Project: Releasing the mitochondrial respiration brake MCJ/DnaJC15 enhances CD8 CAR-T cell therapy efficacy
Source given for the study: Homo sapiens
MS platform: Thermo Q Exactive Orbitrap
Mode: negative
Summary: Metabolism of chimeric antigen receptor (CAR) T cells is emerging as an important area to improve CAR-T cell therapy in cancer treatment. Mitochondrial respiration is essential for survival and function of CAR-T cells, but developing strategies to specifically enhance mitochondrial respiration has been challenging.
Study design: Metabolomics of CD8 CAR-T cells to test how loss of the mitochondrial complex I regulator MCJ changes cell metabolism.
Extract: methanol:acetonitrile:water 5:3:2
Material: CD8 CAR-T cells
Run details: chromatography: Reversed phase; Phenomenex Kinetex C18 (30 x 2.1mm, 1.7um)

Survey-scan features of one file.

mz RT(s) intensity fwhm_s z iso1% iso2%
388.760 13 1.7e5 1 - - -
386.715 13 1.6e5 1 - - -
330.754 13 1.4e5 1 - - -
384.718 13 1.3e5 1 - - -
530.653 13 1.3e5 1 - - -
472.694 13 1.2e5 1 - - -
238.863 13 1.1e5 2 - - -
510.666 13 1.1e5 1 - - -
386.763 13 1.0e5 1 - - -
294.842 13 9.8e4 1 - - -
440.680 13 9.5e4 1 - - -
452.706 13 9.4e4 1 - - -
610.641 13 8.4e4 2 - - -
494.724 13 7.2e4 1 - - -
376.810 13 6.6e4 2 - - -
418.773 13 6.5e4 1 - - -
570.620 13 6.3e4 1 - - -
222.915 13 5.7e4 2 - - -
258.913 13 5.6e4 3 - - -
378.807 13 5.3e4 2 - - -
332.016 13 4.2e4 2 - - -
476.733 13 3.6e4 1 - - -
316.872 13 3.4e4 4 - - -
127.050 13 3.0e4 3 - - -
224.912 13 2.5e4 2 - - -
102.955 14 4.3e6 1 1 1 35
215.032 14 3.5e6 3 1 6 31
116.971 14 8.1e5 3 - - -
278.830 14 6.7e5 2 - - -
276.833 14 5.4e5 1 - - -
218.874 14 4.6e5 2 - - -
220.871 14 4.2e5 2 - - -
288.859 14 4.1e5 2 - - -
280.827 14 3.4e5 1 - - -
118.968 14 2.6e5 3 - - -
302.856 14 2.3e5 2 - - -
160.914 14 2.3e5 2 - - -
246.894 14 2.0e5 2 - - -
300.877 14 1.9e5 2 - - -
292.845 14 1.7e5 1 - - -
